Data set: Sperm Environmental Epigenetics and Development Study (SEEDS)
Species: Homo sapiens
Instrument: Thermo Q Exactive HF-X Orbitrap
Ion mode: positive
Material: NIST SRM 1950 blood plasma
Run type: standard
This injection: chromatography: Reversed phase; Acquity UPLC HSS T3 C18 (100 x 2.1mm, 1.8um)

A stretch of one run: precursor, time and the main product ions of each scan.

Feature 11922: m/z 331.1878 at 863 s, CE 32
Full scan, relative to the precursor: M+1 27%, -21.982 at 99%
- big peaks: 331.191
- mid-size peaks: 98.984 275.125
- small peaks: 265.890 302.947

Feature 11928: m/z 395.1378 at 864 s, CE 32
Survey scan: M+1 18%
- big peaks: 235.064 253.075 279.054 297.065 363.111
- mid-size peaks: 131.038 160.992 261.042 271.084 381.121

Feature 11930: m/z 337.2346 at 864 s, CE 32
- big peaks: 337.232
- mid-size peaks: 202.875 208.882 218.868 219.871 220.883 279.055 290.961 308.897 308.969

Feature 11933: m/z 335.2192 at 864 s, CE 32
- big peaks: 335.215
- mid-size peaks: 91.054 303.143

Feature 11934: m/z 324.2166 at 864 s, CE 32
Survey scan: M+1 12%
- big peaks: 80.948 202.874 209.884 218.868 219.871 220.884 279.057 296.949 297.066 314.963

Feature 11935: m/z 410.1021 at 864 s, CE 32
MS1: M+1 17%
- big peaks: 105.034 149.023 221.961 278.023
- mid-size peaks: 239.971 265.961 266.959 296.035 379.085 410.101

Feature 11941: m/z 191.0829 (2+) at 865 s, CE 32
- big peaks: 126.926 127.956 144.937 145.967 163.977 191.085
- mid-size peaks: 84.959 121.101 135.117 163.028

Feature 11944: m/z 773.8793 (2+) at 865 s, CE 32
- big peaks: 439.914 598.890 599.897 757.870 916.846
- mid-size peaks: 584.914 596.903 612.899 758.872 917.835

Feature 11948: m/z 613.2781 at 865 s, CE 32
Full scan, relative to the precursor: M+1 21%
- big peaks: 190.907 335.125 435.657 467.909

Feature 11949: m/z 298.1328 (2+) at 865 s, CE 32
- big peaks: 253.865 300.062
- mid-size peaks: 84.959 203.866 251.977 266.013 271.874 282.053 283.912 284.029

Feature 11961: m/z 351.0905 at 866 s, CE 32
- big peaks: 202.873 218.869 220.884 304.942 322.956 351.090
- mid-size peaks: 258.862 274.977 307.224 336.931

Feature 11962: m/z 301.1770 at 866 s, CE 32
- big peaks: 126.596 153.050 169.733 218.441

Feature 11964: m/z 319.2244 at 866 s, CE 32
- big peaks: 202.873 218.868 220.884 319.229
- mid-size peaks: 84.938 201.864 203.880 219.874 234.901 304.937

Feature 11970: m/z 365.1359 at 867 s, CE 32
- big peaks: 336.933 365.135
- mid-size peaks: 80.948 127.845 202.875 218.866 220.883 318.918 337.937

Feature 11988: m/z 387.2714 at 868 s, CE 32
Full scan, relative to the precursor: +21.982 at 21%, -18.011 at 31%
- big peaks: 56.032 80.948 82.945 89.075 182.972 337.209 355.221 373.230

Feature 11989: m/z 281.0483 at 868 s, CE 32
- big peaks: 69.070 84.960 95.087 99.045 109.102 150.029 151.028 165.092 208.884 220.907

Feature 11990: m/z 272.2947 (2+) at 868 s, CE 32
- big peaks: 218.868 220.884 272.295
- mid-size peaks: 67.935 84.960 201.867 202.874 203.882 212.975 219.877

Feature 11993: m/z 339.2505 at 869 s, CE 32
- big peaks: 202.874 218.871 220.883 304.942 310.934 321.207 322.954 328.942
- mid-size peaks: 203.880 311.936

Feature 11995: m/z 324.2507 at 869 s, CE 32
- big peaks: 202.875 218.870 220.883 296.954 324.253
- mid-size peaks: 80.948 209.885 219.872 290.964 309.937

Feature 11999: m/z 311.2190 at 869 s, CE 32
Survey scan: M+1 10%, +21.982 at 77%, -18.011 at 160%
- big peaks: 311.219
- small peaks: 80.948 84.960 96.938 146.975 218.866 220.886 225.044 284.880 296.912

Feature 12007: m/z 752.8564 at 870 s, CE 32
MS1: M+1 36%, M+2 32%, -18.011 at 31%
- big peaks: 62.881 147.474 439.907

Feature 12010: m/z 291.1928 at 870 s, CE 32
- big peaks: 176.082 208.884 218.867 220.885 245.191 249.186 259.118
- mid-size peaks: 202.876 219.872 263.828

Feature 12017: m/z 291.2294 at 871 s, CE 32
- big peaks: 208.884 218.867 220.884 249.185 291.226
- mid-size peaks: 176.081 202.874 245.190 259.170 262.826

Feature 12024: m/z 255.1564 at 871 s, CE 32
- big peaks: 84.960 195.000 208.978 213.010 222.994 241.005
- mid-size peaks: 139.073 164.989 226.983 237.150

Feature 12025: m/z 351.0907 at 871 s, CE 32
- big peaks: 202.873 218.868 220.884 304.941 322.956 351.092
- mid-size peaks: 84.938 219.177 258.864 274.980

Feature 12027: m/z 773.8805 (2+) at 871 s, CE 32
- big peaks: 439.915 598.892 757.861
- mid-size peaks: 405.872 437.923 584.904 596.908 599.885 612.895 916.853

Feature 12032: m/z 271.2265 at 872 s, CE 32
- big peaks: 69.070 81.070 83.086 84.960 85.065 95.086 109.102 211.936 218.891 224.954

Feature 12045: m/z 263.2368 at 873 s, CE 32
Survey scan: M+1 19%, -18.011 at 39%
- big peaks: 81.070 95.086 109.102 121.101 133.102 135.117 245.227
- mid-size peaks: 67.054 123.117 147.117

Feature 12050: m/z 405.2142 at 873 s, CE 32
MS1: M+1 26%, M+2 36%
- big peaks: 373.188 391.197
- mid-size peaks: 158.995 170.994 173.010 174.989 189.006 371.172 389.182 405.214

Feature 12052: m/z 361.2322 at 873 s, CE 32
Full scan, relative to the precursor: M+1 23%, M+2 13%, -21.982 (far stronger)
- big peaks: 361.233
- mid-size peaks: 129.018 185.081
- small peaks: 80.948 91.055 131.169 179.190 235.092 263.259 347.156

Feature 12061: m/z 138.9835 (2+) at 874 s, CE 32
- big peaks: 125.905 163.305

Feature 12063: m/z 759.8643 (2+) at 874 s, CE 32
- big peaks: 439.917 598.891 599.891
- mid-size peaks: 405.874 435.924 453.929 584.902 596.898 612.896 757.864

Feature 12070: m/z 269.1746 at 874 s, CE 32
- big peaks: 237.114 255.127
- mid-size peaks: 56.965 210.937
- small peaks: 80.948 84.960 173.049 175.045 233.070 255.972

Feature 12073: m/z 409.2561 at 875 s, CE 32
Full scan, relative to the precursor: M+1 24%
- big peaks: 409.259
- mid-size peaks: 80.948 82.077 100.940 199.237

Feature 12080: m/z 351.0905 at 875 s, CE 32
- big peaks: 202.873 218.867 220.884 304.942 322.956 351.091
- mid-size peaks: 80.948 234.898 274.979 319.227

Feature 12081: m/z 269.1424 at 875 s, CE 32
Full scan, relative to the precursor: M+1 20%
- big peaks: 237.116 255.126 269.145
- mid-size peaks: 56.965 80.948 210.936
- small peaks: 72.960 82.945 95.086 173.050

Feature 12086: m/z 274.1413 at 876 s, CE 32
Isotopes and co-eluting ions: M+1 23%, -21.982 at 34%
- big peaks: 84.960 182.940 183.912 202.870 203.876 219.870 220.881 221.885 227.975 245.986

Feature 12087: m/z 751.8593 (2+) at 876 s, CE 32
- big peaks: 439.908 596.895 598.891 599.888
- mid-size peaks: 291.799 437.920 482.201 538.860 565.858 584.879

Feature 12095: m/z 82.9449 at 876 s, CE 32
- big peaks: 55.055 56.050

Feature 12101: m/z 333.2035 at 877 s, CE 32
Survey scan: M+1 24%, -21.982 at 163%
- big peaks: 80.948 218.868 243.125 277.107 301.151
- mid-size peaks: 63.950 329.331

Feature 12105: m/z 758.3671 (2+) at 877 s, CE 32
- big peaks: 439.917 596.898 598.893
- mid-size peaks: 405.873 453.932 584.917 599.895 612.899 755.870 916.842

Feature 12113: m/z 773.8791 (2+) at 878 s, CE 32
- big peaks: 439.917 598.891 599.892 757.869 916.836
- mid-size peaks: 584.908 596.898 612.902 758.868 917.851

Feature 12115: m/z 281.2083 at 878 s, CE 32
- big peaks: 69.070 80.948 81.070 84.960 95.085 109.101 180.888 208.884 226.889 238.899

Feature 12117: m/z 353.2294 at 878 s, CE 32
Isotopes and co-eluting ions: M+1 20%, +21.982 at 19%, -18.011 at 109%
- big peaks: 353.230
- mid-size peaks: 80.948 266.980
- small peaks: 69.984

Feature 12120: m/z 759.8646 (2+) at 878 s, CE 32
- big peaks: 439.916 598.891
- mid-size peaks: 405.875 435.919 453.931 584.906 596.897 599.891 757.862 920.845

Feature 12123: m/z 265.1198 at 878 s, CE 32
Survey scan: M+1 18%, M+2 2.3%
- big peaks: 265.119
- mid-size peaks: 80.948 95.085 96.938 202.986 206.867 208.883 220.996 224.882 227.951

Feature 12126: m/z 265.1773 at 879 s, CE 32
- big peaks: 265.178
- mid-size peaks: 95.085 146.974 206.869 208.884 220.995 227.951 236.955
- small peaks: 81.070 202.986

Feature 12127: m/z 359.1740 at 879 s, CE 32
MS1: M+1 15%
- big peaks: 257.142 275.153
- mid-size peaks: 112.992 239.132 271.159 313.168 327.090
- small peaks: 84.960 131.002 331.178

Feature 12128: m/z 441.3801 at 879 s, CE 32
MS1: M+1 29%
- big peaks: 158.093 175.119 441.385
- mid-size peaks: 60.056 70.065 112.087 116.071 130.098 326.317 424.353

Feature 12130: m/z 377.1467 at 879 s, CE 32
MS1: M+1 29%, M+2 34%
- big peaks: 166.985 194.980 257.211 299.059 331.146
- mid-size peaks: 134.959 145.018 148.975 150.992 173.012

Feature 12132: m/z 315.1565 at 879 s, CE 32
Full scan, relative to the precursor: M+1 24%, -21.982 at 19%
- big peaks: 80.948 187.113 203.048 259.110 301.058
- mid-size peaks: 84.959 239.802

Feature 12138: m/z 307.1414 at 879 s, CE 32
- big peaks: 80.948 84.959 202.875 203.873 218.865 220.879 222.884 260.837 275.200 278.851

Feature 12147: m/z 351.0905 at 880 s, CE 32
- big peaks: 202.874 218.868 220.884 304.943 322.956 351.090
- mid-size peaks: 80.948 203.879 219.875 274.979

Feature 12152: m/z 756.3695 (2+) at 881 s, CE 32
- big peaks: 439.916 596.894 598.889 757.870
- mid-size peaks: 437.927 584.904 594.897 612.886 758.867 916.840

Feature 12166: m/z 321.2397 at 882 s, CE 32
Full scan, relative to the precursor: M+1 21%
- big peaks: 80.947 146.981 204.875 206.889 220.873 222.884 245.149 289.178 303.232 306.940

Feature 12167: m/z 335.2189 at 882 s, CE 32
- big peaks: 335.219
- small peaks: 80.948 81.071 91.055 182.226 216.877 275.152 303.141 303.226 317.177

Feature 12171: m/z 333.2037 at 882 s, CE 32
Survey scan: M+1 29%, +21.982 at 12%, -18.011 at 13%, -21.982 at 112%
- big peaks: 333.208
- mid-size peaks: 218.868 220.884
- small peaks: 80.948 159.117 202.872

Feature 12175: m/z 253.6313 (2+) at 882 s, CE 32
- big peaks: 95.086 98.984 141.055 197.117
- mid-size peaks: 81.070 84.960 109.101 123.117 175.007 217.197

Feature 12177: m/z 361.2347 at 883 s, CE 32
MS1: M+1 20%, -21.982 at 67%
- big peaks: 361.239
- mid-size peaks: 80.948 189.854 199.024 227.056 246.001 261.194

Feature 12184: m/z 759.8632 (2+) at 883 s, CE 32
- big peaks: 439.915 598.891 599.893
- mid-size peaks: 397.904 405.874 435.921 453.926 584.900 600.892 757.865

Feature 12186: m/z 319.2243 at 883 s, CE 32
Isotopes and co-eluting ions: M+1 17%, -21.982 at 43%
- big peaks: 218.868 220.884 319.227
- mid-size peaks: 67.935 84.937 201.867 202.873 203.880 219.874 304.939

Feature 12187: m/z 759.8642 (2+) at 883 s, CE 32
- big peaks: 439.916 598.891 599.894
- mid-size peaks: 405.874 435.921 453.926 596.898 597.896 757.866 920.839

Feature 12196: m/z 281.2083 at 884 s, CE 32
- big peaks: 81.070 82.945 84.960 95.086 109.102 123.119 165.092 180.889 208.882 238.895

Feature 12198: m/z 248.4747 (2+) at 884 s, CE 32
- big peaks: 99.080 170.958 188.968 202.896 202.985 220.906
- mid-size peaks: 80.948 159.065 184.885 220.993

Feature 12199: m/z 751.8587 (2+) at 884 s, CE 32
- big peaks: 439.918 596.895 598.891 599.891
- mid-size peaks: 435.922 437.919 440.915 552.844 757.863 758.851

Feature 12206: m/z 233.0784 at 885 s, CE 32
- big peaks: 173.049 201.045
- mid-size peaks: 84.960 100.991 155.038 191.059 205.010 219.027 219.060 233.076

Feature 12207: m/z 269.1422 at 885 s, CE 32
- big peaks: 255.127
- mid-size peaks: 56.965 71.952 210.937 237.117 269.141
- small peaks: 80.948 84.960 97.101 173.051

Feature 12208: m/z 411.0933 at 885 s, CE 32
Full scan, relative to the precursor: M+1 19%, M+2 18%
- big peaks: 411.093
- small peaks: 80.948

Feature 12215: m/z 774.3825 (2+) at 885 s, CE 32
- big peaks: 439.914 598.891 599.892 757.870 916.854
- mid-size peaks: 584.913 596.892 612.893 758.884 917.831

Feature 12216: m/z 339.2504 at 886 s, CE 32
- big peaks: 202.874 218.870 220.884 304.942 310.932 322.957 328.944
- mid-size peaks: 203.877 219.873 311.931

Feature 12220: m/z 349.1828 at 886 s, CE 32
- big peaks: 80.948 272.981
- mid-size peaks: 82.945 84.961 139.016 295.034 320.960

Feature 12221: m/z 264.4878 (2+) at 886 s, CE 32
- big peaks: 227.452 227.952 234.460 236.457
- mid-size peaks: 146.975 220.444 220.994 234.961 236.955 243.466

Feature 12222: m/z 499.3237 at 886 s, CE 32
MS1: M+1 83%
- big peaks: 80.948 82.945 130.161 323.290

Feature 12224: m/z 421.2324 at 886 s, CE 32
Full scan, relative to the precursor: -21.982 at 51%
- big peaks: 421.227
- mid-size peaks: 80.948 146.982 221.053 321.146
- small peaks: 169.097 203.042

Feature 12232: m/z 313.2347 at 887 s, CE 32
- big peaks: 299.061 313.234
- mid-size peaks: 91.054 149.023 281.051 283.031
- small peaks: 80.948 296.951 297.044 300.068

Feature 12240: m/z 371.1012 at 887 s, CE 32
- big peaks: 259.058
- mid-size peaks: 73.047 91.057 111.042 202.873 268.264 285.011 304.939 322.954 355.069

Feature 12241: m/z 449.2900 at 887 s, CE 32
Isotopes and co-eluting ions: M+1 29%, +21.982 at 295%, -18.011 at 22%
- big peaks: 80.948 255.208 449.287
- mid-size peaks: 90.036 105.071 149.025 230.209 362.893 365.970 413.268

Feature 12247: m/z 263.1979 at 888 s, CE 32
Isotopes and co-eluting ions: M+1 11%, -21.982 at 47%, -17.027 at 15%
- big peaks: 263.201
- mid-size peaks: 72.937 84.960 174.900 190.873 192.912 208.881 216.923 230.939 248.904

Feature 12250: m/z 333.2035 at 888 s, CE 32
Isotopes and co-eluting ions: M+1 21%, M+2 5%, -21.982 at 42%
- big peaks: 333.207
- mid-size peaks: 218.868 301.143
- small peaks: 80.948 194.864 202.874 220.885 255.131 324.294 331.143

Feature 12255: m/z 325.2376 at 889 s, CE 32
- big peaks: 176.107
- mid-size peaks: 80.948 202.873 218.869 220.885 290.963 293.211 296.952 308.971 314.965

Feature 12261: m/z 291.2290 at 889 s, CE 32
- big peaks: 218.867 291.226
- mid-size peaks: 176.080 202.873 208.885 220.884 249.184 259.115 262.824 276.946

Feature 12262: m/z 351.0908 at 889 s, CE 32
- big peaks: 202.873 218.868 220.884 304.941 322.955 351.091
- mid-size peaks: 216.890 258.864 274.980 319.223

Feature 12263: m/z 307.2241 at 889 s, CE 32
- big peaks: 307.222
- mid-size peaks: 80.948 81.070 202.872 204.873 218.868 220.877 222.881 278.851 289.214

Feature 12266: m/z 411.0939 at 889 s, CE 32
- big peaks: 411.093
- small peaks: 80.948 116.148

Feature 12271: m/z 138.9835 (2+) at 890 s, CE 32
- big peaks: 61.342

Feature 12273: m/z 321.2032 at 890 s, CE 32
- big peaks: 80.947 204.873 206.890 220.873 222.885 245.068 245.150 257.102 289.177 306.941

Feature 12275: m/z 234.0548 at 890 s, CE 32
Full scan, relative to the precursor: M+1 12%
- big peaks: 145.050 174.052 202.048
- mid-size peaks: 55.934 80.948 90.948 142.980 173.049 219.977 220.026

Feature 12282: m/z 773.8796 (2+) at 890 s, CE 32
- big peaks: 439.915 598.892 599.893 757.863
- mid-size peaks: 453.927 584.904 612.906 758.877 916.859 917.840

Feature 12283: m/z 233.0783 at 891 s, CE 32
- big peaks: 173.049 201.045
- mid-size peaks: 84.960 99.080 155.038 189.016 191.059 205.010 219.026 233.077

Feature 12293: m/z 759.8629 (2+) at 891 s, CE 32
- big peaks: 439.916 598.891 599.891
- mid-size peaks: 405.873 435.922 453.929 584.903 600.893 757.868 920.840

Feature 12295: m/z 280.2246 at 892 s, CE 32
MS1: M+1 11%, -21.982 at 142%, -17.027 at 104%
- big peaks: 280.227
- mid-size peaks: 80.949 81.070 84.959 95.085 143.883 149.024 150.026 235.891 265.938

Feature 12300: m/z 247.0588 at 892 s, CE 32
- big peaks: 171.006 189.017 201.015 203.031 219.028 233.042
- mid-size peaks: 84.960 215.031 215.091 232.924

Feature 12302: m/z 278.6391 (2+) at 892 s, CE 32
- big peaks: 149.023
- mid-size peaks: 81.070 95.086 109.102 208.882 217.002 235.011 240.100 278.640 317.179

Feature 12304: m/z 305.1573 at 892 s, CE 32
- big peaks: 202.874 218.869 220.884 305.159
- mid-size peaks: 67.935 201.865 203.880 219.874 234.900 290.963

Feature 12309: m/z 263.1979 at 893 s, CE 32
- big peaks: 263.201
- mid-size peaks: 84.959 174.900 190.874 192.911 208.882 216.926 230.941 234.944 248.904

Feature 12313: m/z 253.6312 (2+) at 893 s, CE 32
- big peaks: 129.524 148.532 157.537 253.631
- mid-size peaks: 104.107 112.991 164.545 184.073 197.117 244.626

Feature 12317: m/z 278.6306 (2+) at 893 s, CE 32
- big peaks: 57.070 81.070 95.086 149.023 314.029
- mid-size peaks: 71.086 109.101 121.101 123.117 256.012

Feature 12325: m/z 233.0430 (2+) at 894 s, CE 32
- big peaks: 173.048 201.045
- mid-size peaks: 84.960 99.081 155.038 183.034 191.059 205.010 219.026 219.059

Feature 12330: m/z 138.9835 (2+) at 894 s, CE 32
- big peaks: 74.345 86.776 192.853

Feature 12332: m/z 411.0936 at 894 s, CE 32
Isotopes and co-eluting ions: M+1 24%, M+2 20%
- big peaks: 411.093
- small peaks: 72.931 80.948 259.284
